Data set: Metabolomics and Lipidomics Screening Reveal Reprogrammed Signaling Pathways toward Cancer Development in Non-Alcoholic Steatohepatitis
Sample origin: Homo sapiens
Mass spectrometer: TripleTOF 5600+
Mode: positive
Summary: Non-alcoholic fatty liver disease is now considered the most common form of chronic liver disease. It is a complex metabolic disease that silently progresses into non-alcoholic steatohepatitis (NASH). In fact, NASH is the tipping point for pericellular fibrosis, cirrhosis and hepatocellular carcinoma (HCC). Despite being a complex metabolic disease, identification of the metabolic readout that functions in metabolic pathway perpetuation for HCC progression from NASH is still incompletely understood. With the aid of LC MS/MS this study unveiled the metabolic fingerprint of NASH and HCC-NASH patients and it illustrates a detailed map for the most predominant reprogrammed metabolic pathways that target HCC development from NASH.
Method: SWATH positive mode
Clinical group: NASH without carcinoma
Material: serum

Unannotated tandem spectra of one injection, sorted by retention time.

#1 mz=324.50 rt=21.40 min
high (> 30 %): 309.2437 | mid (5–30 %): 151.0975, 291.2366, 147.0803, 304.3046, 310.2487, 107.0784, 297.2420, 133.0968, 95.0852, 319.2767, 259.2217, 312.3597, 292.2435, 81.0720, 135.1187, 311.2637, 307.2230, 69.0697, 199.1661, 277.2174, 91.0525

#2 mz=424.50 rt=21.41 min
high (> 30 %): 239.1486, 421.3477, 415.2816, 403.3185, 405.3264, 385.3076, 133.0853, 419.3085 | mid (5–30 %): 405.1593, 225.1842, 207.1727, 422.3521, 189.1644, 417.3518, 407.3361, 377.3326, 404.3275, 387.3248, 416.2840, 129.0174, 207.2099, 415.3546

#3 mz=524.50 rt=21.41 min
high (> 30 %): 503.3217, 501.3909, 505.3258, 509.3784, 513.3539, 515.3685, 517.3843, 507.3466, 519.4009, 475.3806, 503.4039, 473.3609, 491.3707, 493.3862, 506.3344, 510.3837, 499.3755, 504.4118 | mid (5–30 %): 502.3969, 518.3903, 504.3310, 521.4143

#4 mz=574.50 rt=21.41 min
high (> 30 %): 557.3683, 559.3820, 551.3704, 555.3481, 559.4686, 279.2325, 553.3687, 558.3701, 561.4857, 571.3360, 560.3877, 569.3051, 567.2890, 552.3942, 563.4279, 561.4031, 550.6297 | mid (5–30 %): 564.3788, 560.4756, 570.4531, 517.3954, 562.4112

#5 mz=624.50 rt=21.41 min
high (> 30 %): 619.4811, 617.4633, 615.4471, 620.4839, 610.1860, 621.4597, 607.4327, 618.4596, 614.4813, 616.4306 | mid (5–30 %): 603.4241, 605.4360, 184.0740, 609.4553, 355.0732, 611.3289, 601.4811, 601.3911, 613.4180, 613.3326, 611.1877, 606.4263

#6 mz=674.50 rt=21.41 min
high (> 30 %): 184.0741, 653.4407 | mid (5–30 %): 654.4456, 657.4355, 663.4511, 661.5184, 655.4243, 664.4154, 658.5070, 670.4704, 659.4041, 671.4574, 647.3600, 665.4184, 651.4366, 661.3868, 669.3835, 105.0680, 656.4402, 666.4278, 662.5211, 652.4616

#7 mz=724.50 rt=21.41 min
high (> 30 %): 701.5592, 184.0728, 702.5627 | mid (5–30 %): 703.5656, 680.4426, 185.0766, 681.4472, 704.5639, 664.4673, 715.5726 | low (≤ 5 %): 711.5005, 540.4697

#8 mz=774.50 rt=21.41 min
high (> 30 %): 758.5662, 759.5703, 760.5793, 184.0715 | mid (5–30 %): 761.5833, 737.4516, 738.4522, 185.0751, 768.5853, 770.5009, 762.5838, 766.5678, 739.4610 | low (≤ 5 %): 771.5203, 772.5750

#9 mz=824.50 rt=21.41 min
high (> 30 %): 822.5462, 810.6037, 808.5878, 820.5331, 809.5915, 811.6188, 184.0753, 806.5646 | mid (5–30 %): 821.5400, 807.5744, 804.5508, 812.6138, 763.4730, 818.5954, 805.5457, 801.5748, 800.5450, 765.4830, 761.4588, 819.5951, 815.5613, 814.5687

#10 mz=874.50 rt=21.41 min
high (> 30 %): 856.5294, 857.5532, 796.5286, 599.5049, 850.5687, 739.5183, 854.5211, 866.5165, 872.5618, 797.5213, 798.5240, 870.4778, 851.6102 | mid (5–30 %): 867.5359, 859.6003, 853.5145, 851.5305, 855.5488, 858.5008, 858.5787, 854.6241, 871.5287

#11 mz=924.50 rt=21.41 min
high (> 30 %): 627.5299, 909.5522, 796.5203, 910.5710, 797.5430, 904.5005, 912.4706, 906.4999, 901.5254, 905.5046, 922.6555, 911.5724, 920.6766, 798.5287, 913.5983, 907.5458, 907.8121, 904.5971, 920.4926, 915.4238, 900.5832, 917.6188

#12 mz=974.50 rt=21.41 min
high (> 30 %): 965.5369, 963.4706, 956.4539, 959.4666, 529.3110, 958.6392, 966.5683, 796.5160, 951.5706, 739.5274, 957.5623, 551.3160, 507.3480, 956.6329, 952.7275, 531.3016, 501.3029, 968.5691, 958.5173, 960.5057, 961.5944, 543.3026

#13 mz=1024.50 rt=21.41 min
high (> 30 %): 1020.6674, 739.5146, 1008.5823, 569.3048, 547.3250, 796.5250, 1004.3571, 529.3265, 1015.7057, 535.3807, 1013.7609, 563.3169, 553.3030, 1016.5775, 559.3829, 1007.5955, 780.5706, 740.5143, 523.3291, 537.4149, 1019.4865, 1021.4542

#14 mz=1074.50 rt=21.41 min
high (> 30 %): 796.5277, 739.5242, 1055.6147, 1054.5399, 1068.7140, 797.5215, 573.3459, 1051.5391, 607.2632, 1071.6364, 531.3593, 567.2906, 1067.6412, 798.5169, 1063.4958, 1061.6826, 571.3299, 1069.6166, 1062.2789, 1055.3992, 740.5298, 1065.3035

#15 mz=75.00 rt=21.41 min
high (> 30 %): 59.0483 | mid (5–30 %): 53.0013, 61.0292, 69.0432, 70.0631, 53.0381 | low (≤ 5 %): 60.0483

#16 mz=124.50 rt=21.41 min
high (> 30 %): 59.0501, 118.0871, 65.0395, 121.0298, 58.0653, 122.0982 | mid (5–30 %): 93.0558, 77.0394, 91.0554, 79.0550, 61.0296, 55.0549, 72.0827, 73.0652, 107.0714, 108.0802, 106.0668, 119.0692, 81.0543, 109.0720, 60.0511, 103.0562

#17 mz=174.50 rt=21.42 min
high (> 30 %): 158.1541 | mid (5–30 %): 149.0231, 102.0927, 135.0444, 135.1089, 162.1125, 159.1560, 158.0971, 93.0670, 170.0943, 156.0811, 91.0541, 115.0532, 119.0828, 118.0847, 131.0851, 143.0798, 57.0700, 55.0548, 121.0265, 172.1538, 112.8949

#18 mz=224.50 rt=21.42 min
high (> 30 %): 149.0246, 205.1604, 220.1811, 159.0641 | mid (5–30 %): 133.1002, 206.1652, 219.1776, 131.0880, 121.1008, 150.0255, 95.0863, 207.1676, 217.1066, 161.1329, 135.1171, 145.0999, 163.1456, 222.1599, 105.0689, 73.0648, 177.1267, 171.1129

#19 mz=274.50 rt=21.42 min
high (> 30 %): 149.0231 | mid (5–30 %): 256.2665, 150.0252, 205.0853, 270.2816 | low (≤ 5 %): 81.0702, 57.0707, 121.0299, 67.0551

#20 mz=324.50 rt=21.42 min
high (> 30 %): 309.2458, 291.2331, 304.3018 | mid (5–30 %): 310.2494, 151.0992, 321.3148, 312.3616, 311.2757, 307.2540, 95.0864, 313.2708, 301.1415, 147.0819, 281.2488, 308.2235, 303.3097, 123.1165, 319.2917, 69.0700, 165.1274, 83.0842, 263.2368

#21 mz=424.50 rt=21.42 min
high (> 30 %): 239.1483, 421.3463, 403.3196, 415.2896, 385.3081, 405.3476, 133.0861, 387.3233 | mid (5–30 %): 401.3240, 419.3114, 422.3346, 405.1546, 361.3107, 416.2891, 377.3279, 267.2291, 415.3548, 185.0784, 375.3217, 414.3286, 404.3282, 411.3213

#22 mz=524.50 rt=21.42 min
high (> 30 %): 503.3212, 501.3929, 505.3291, 509.3793, 513.3544, 515.3683, 475.3825, 507.3434, 517.3873, 473.3624, 519.4024, 503.4077, 491.3737, 493.3891, 499.3784, 504.3248, 506.3316, 508.3510 | mid (5–30 %): 457.3671, 485.3918, 502.3947, 510.3889

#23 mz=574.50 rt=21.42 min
high (> 30 %): 557.3699, 559.3865, 555.3523, 551.3705, 561.4904, 559.4703, 552.4091, 279.2357, 560.3900, 567.2932, 558.3784, 571.3431, 565.3660 | mid (5–30 %): 563.3264, 562.4891, 519.4075, 550.6313, 517.3949, 570.4560, 556.3599, 569.3041, 560.4756

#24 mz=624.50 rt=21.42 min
high (> 30 %): 619.4797, 601.4546, 617.4604, 615.4435, 620.4797, 603.4832, 610.1853, 618.4500, 614.4730 | mid (5–30 %): 605.4263, 184.0742, 609.4534, 611.1891, 621.4764, 616.4479, 611.3195, 621.4091, 613.3286, 355.0727, 606.4352, 612.1848, 613.4279

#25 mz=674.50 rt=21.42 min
high (> 30 %): 184.0736, 653.4394 | mid (5–30 %): 654.4470, 657.4369, 658.5036, 663.4506, 655.4235, 661.4056, 659.4277, 647.3541, 661.5255, 670.4597, 665.4280, 664.3883, 662.5167, 105.0690, 660.4252, 672.4514, 651.4391, 669.4063, 666.4324, 667.4183

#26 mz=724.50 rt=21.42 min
high (> 30 %): 701.5581, 184.0718, 702.5605, 185.0759 | mid (5–30 %): 703.5655, 680.4422, 681.4376, 704.5565, 664.4628, 716.5434 | low (≤ 5 %): 715.5638, 682.4419, 719.5526

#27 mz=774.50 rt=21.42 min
high (> 30 %): 758.5688, 759.5721, 760.5834, 184.0733 | mid (5–30 %): 761.5861, 185.0778, 737.4562, 768.5931, 762.5880, 770.5043, 766.5743, 738.4591 | low (≤ 5 %): 739.4636, 767.5714, 769.5847

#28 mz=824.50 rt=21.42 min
high (> 30 %): 822.5418, 808.5829, 810.5995, 820.5253, 811.6100, 806.5638, 184.0738, 809.5890 | mid (5–30 %): 821.5293, 804.5465, 807.5637, 812.6086, 763.4684, 800.5418, 818.5934, 801.5604, 805.5441, 764.4713, 765.4806, 813.5726, 761.4538, 815.5579

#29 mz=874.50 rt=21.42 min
high (> 30 %): 856.5383, 855.5333, 850.5543, 854.5052, 796.5314, 599.4980, 860.5387, 857.5677, 862.5259, 866.5268, 864.5320, 797.5378, 859.5333, 872.4783, 872.5692, 853.5415, 871.5173, 870.4858, 865.5466, 858.5822, 867.5013, 806.5966

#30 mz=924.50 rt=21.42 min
high (> 30 %): 627.5458, 796.5227, 909.5387, 901.5555, 739.5106, 887.5688, 919.4693, 920.4793, 906.4949, 904.5728, 902.6318, 904.4829, 798.5311, 723.5328, 912.5309, 907.2789, 914.6594, 907.5187, 910.5591, 907.5927, 913.5609, 628.5457

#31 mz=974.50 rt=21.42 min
high (> 30 %): 963.4850, 964.4564, 951.6362, 525.3013, 796.5138, 954.6870, 530.3318, 955.6032, 823.5507, 531.3364, 499.2815, 959.1542, 739.5176, 515.2554, 972.8573, 953.5863, 965.5411, 967.5242, 543.2849, 529.3240, 965.6061, 960.6289

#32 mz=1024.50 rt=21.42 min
high (> 30 %): 1007.6323, 529.3340, 796.5304, 531.3415, 525.3521, 559.3949, 573.3672, 569.3033, 557.3546, 547.3448, 1011.6688, 551.3579, 555.3455, 739.5176, 1019.6017, 567.2983, 1017.7015, 509.3875, 1015.6935, 797.5252, 1008.5480, 513.3508

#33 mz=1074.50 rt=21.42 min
high (> 30 %): 1060.7240, 739.5220, 797.5333, 1067.6421, 1053.5321, 796.5173, 1061.5364, 1070.6487, 1052.7710, 1071.5983, 569.3013, 1057.7599, 1057.6774, 798.5171, 1055.7767, 1056.6658, 561.3068, 1068.7096, 1065.4901, 1063.7073, 740.5167, 623.4012

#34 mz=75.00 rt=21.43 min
high (> 30 %): 59.0499 | mid (5–30 %): 53.0028, 61.0347, 69.0452, 60.0483 | low (≤ 5 %): 65.0399

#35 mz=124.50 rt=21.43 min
high (> 30 %): 59.0499, 118.0862, 58.0662 | mid (5–30 %): 65.0396, 122.0947, 77.0393, 93.0587, 108.0799, 115.0576, 121.0293, 79.0546, 72.0800, 59.0716, 73.0660, 91.0543, 70.0665, 106.0671, 60.0457, 61.0651, 100.0717, 109.0160, 55.0555

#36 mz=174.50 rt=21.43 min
high (> 30 %): 158.1542 | mid (5–30 %): 149.0226, 135.0993, 91.0540, 170.0958, 159.1570, 73.0670, 120.0820, 133.0980, 135.0426, 168.0770, 119.0850, 95.0862, 150.0266, 156.0803, 158.0929, 161.1185, 121.0275, 166.0770, 143.0762, 107.0821, 81.0684

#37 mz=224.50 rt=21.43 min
high (> 30 %): 149.0216, 205.1567, 220.1822 | mid (5–30 %): 159.0638, 219.1747, 163.1453, 119.0834, 91.0513, 67.0533, 133.0966, 55.0526, 95.0839, 121.0978, 79.0525, 93.0668, 131.0844, 107.0835, 81.0672, 129.0689, 161.1327, 187.1455, 135.1153

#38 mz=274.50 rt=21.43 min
high (> 30 %): 149.0231 | mid (5–30 %): 150.0267, 256.2649, 270.2790, 205.0854 | low (≤ 5 %): 81.0695

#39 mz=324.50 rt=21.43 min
high (> 30 %): 309.2419 | mid (5–30 %): 304.3017, 151.0959, 310.2481, 312.3608, 291.2320, 313.2680, 311.2953, 307.2344, 147.0802, 133.0974, 321.3196, 95.0847, 315.1613, 165.1294, 311.2420, 69.0702, 149.1300, 83.0851, 81.0689, 57.0699, 292.2393

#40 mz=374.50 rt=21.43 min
high (> 30 %): 338.3406, 195.1226, 149.0235 | mid (5–30 %): 339.3444, 133.0868, 303.3026, 359.2935, 355.2703, 89.0601, 370.3318, 321.3128, 337.2822, 363.3064, 371.2554, 151.0983, 368.3229, 129.0538, 368.3881, 341.0979, 167.0373, 365.2892, 369.3189

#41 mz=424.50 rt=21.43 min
high (> 30 %): 239.1489, 403.3196, 421.3381, 405.3447, 415.2890, 385.3102, 419.3173, 415.3361, 387.3224, 422.3405, 401.3219, 133.0866, 404.3242 | mid (5–30 %): 361.3111, 417.3401, 405.1585, 389.3195, 207.1755, 391.3336, 267.2300, 413.3337, 373.3103

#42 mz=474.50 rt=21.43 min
high (> 30 %): 459.3046, 465.3611, 449.3603, 431.3501, 461.3228, 447.3446, 415.3544, 463.3453, 283.1744, 455.3531, 281.2461, 417.3642, 467.3705, 457.3663, 429.3363, 437.3408, 445.3344, 433.3633, 403.3544, 419.3474, 435.3475, 460.3075

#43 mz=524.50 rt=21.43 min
high (> 30 %): 503.3216, 505.3300, 501.3936, 513.3585, 509.3836, 507.3485, 515.3696, 517.3877, 475.3856, 499.3778, 473.3631, 503.4049, 519.4052, 493.3902, 504.3228, 506.3351, 491.3748, 502.3971, 508.3630, 510.3858, 521.3251, 281.0524

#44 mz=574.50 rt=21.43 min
high (> 30 %): 557.3684, 559.3821, 555.3477, 551.3719, 552.3952, 561.4849, 279.2322, 559.4672, 571.3359, 558.3699, 517.3881, 569.3091, 567.2839, 563.4199 | mid (5–30 %): 560.4700, 550.6298, 560.3844, 561.4046, 519.4003, 553.3609, 562.4873, 570.4569

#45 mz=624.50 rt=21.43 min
high (> 30 %): 619.4779, 617.4518, 615.4360, 620.4813, 616.4186, 621.4528, 610.1855, 618.4625 | mid (5–30 %): 609.4561, 614.4836, 603.4908, 355.0738, 611.1783, 184.0730, 607.4479, 601.4763, 613.4174, 605.4305, 603.4065, 601.3902, 606.4370, 602.4391

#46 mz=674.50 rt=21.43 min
high (> 30 %): 184.0730, 653.4417 | mid (5–30 %): 654.4439, 663.4462, 657.4315, 655.4182, 661.5183, 658.4798, 670.4611, 671.4448, 651.4299, 664.4156, 661.4075, 665.4200, 659.4212, 647.3494, 666.4161, 667.3953, 105.0678, 659.4986, 656.4285, 662.4190

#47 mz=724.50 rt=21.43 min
high (> 30 %): 701.5595, 184.0724, 702.5630 | mid (5–30 %): 703.5646, 680.4420, 681.4470, 185.0759, 704.5617, 664.4692, 716.5633, 713.5069, 720.5613, 715.5629 | low (≤ 5 %): 719.5611, 540.4753

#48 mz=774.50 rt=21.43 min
high (> 30 %): 758.5687, 759.5719, 760.5809, 184.0727 | mid (5–30 %): 761.5866, 737.4525, 185.0764, 768.5862, 770.5111, 738.4571, 766.5735, 762.5916, 739.4644, 772.5601 | low (≤ 5 %): 769.5876, 767.5741

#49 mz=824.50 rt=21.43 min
high (> 30 %): 822.5415, 808.5850, 810.5972, 806.5584, 811.6127, 820.5264, 809.5926, 184.0734 | mid (5–30 %): 821.5360, 804.5436, 807.5571, 812.6067, 763.4633, 800.5433, 801.5472, 805.5446, 765.4767, 764.4694, 818.6086, 815.5497, 761.4484, 819.5997

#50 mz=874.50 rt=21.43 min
high (> 30 %): 856.5430, 796.5229, 850.5587, 854.5160, 872.5609, 857.5494, 851.5650, 855.5126, 858.5592, 797.5225, 599.5030, 866.5206, 859.5345, 871.4599, 870.4556, 867.5358, 853.5385, 852.5539, 872.4664, 739.5163, 798.5303 | mid (5–30 %): 822.5292

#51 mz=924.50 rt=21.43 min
high (> 30 %): 627.5354, 796.5247, 909.5414, 739.5062, 798.5427, 901.5215, 907.5185, 797.5115, 910.5443, 902.5167, 901.5764, 906.6196, 908.5909, 904.4962, 913.4757, 628.5360, 911.5960, 905.5432, 473.3062, 919.4704, 918.5744, 914.4401

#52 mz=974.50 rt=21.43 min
high (> 30 %): 529.3271, 966.6530, 491.3665, 513.3556, 505.3330, 798.5283, 797.5343, 967.6403, 969.6454, 957.6053, 503.3146, 963.4588, 964.4785, 952.5091, 956.4705, 964.6162, 950.5975, 531.3419, 551.3217, 960.5762, 507.3489, 955.4517

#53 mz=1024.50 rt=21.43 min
high (> 30 %): 739.5054, 567.2822, 1015.6039, 1021.3127, 796.5405, 1020.6647, 569.2961, 1012.5878, 1017.5590, 1019.4504, 547.3547, 541.2708, 1006.2897, 1021.6462, 1008.5464, 581.2365, 1022.3330, 557.3865, 1015.6737, 1014.2799, 1016.8302, 1016.6451

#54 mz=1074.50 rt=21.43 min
high (> 30 %): 796.5388, 1053.6012, 1056.6528, 1051.6884, 1051.5742, 1058.6677, 740.5087, 1050.7535, 601.2850, 1070.8164, 798.5383, 569.3066, 527.3146, 1061.7050, 797.5345, 1068.7274, 1067.5873, 1060.6371, 585.2957, 1063.6351, 739.5242, 1072.6693

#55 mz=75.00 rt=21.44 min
high (> 30 %): 59.0494 | mid (5–30 %): 53.0022, 61.0291, 69.0448, 60.0475, 53.0369

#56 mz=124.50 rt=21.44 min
high (> 30 %): 59.0487, 118.0863, 65.0381, 121.0262 | mid (5–30 %): 108.0760, 58.0663, 77.0385, 72.0793, 120.0783, 91.0542, 73.0635, 122.0941, 70.0641, 93.0569, 106.0643, 82.0663, 114.0906, 59.0741, 103.9517, 109.0722, 51.0232, 61.0294

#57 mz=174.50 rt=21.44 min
high (> 30 %): 158.1529, 149.0210 | mid (5–30 %): 135.0988, 159.1573, 151.1066, 102.0905, 158.0988, 172.0994, 152.1398, 133.0994, 57.0698, 89.0569, 107.0840, 117.0586, 152.0687, 150.0263, 115.0524, 156.0784, 133.0646, 144.0784, 123.1175, 91.0542

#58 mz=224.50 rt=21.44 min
high (> 30 %): 205.1575, 149.0229, 220.1836 | mid (5–30 %): 133.1028, 145.1001, 93.0691, 119.0848, 163.1467, 159.0643, 129.0684, 95.0856, 117.0731, 219.1747, 121.1006, 91.0549, 81.0702, 105.0713, 107.0851, 221.1561, 135.1164, 206.1651, 207.1694

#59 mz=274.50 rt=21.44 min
high (> 30 %): 149.0239 | mid (5–30 %): 150.0275, 256.2627, 205.0852, 270.2831 | low (≤ 5 %): 81.0701, 121.0289, 57.0705

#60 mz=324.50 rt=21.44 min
high (> 30 %): 309.2438, 313.2725 | mid (5–30 %): 291.2305, 310.2441, 151.0995, 304.2994, 312.3620, 311.2943, 321.3136, 81.0689, 147.0809, 69.0691, 135.1173, 95.0852, 109.1000, 133.0956, 307.2406, 289.2141, 57.0700, 89.0595, 315.1685, 308.2563

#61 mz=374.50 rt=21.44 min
high (> 30 %): 338.3440, 195.1239, 149.0244 | mid (5–30 %): 339.3496, 359.2942, 133.0912, 371.2590, 321.3157, 360.2942, 363.3099, 151.0962, 303.3073, 89.0601, 355.2721, 355.0755, 333.2938, 361.3061, 351.2566, 129.0561, 331.2683, 368.3919, 171.1151

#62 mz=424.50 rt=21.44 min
high (> 30 %): 239.1485, 403.3215, 421.3423, 415.2849, 405.3368, 385.3091, 133.0883, 401.3133 | mid (5–30 %): 419.3249, 417.3342, 361.3117, 387.3238, 225.1844, 404.3271, 207.2112, 413.3363, 389.3189, 375.3175, 415.3512, 207.1731, 267.2310, 422.3408

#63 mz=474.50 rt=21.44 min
high (> 30 %): 459.3035, 431.3500, 449.3633, 465.3620, 447.3489, 463.3412, 461.3195, 433.3623, 417.3603, 429.3371, 415.3531, 281.2469, 467.3739, 283.1757, 455.3546, 457.3650, 435.3522, 403.3542, 419.3484, 413.3388, 279.2303, 450.3605
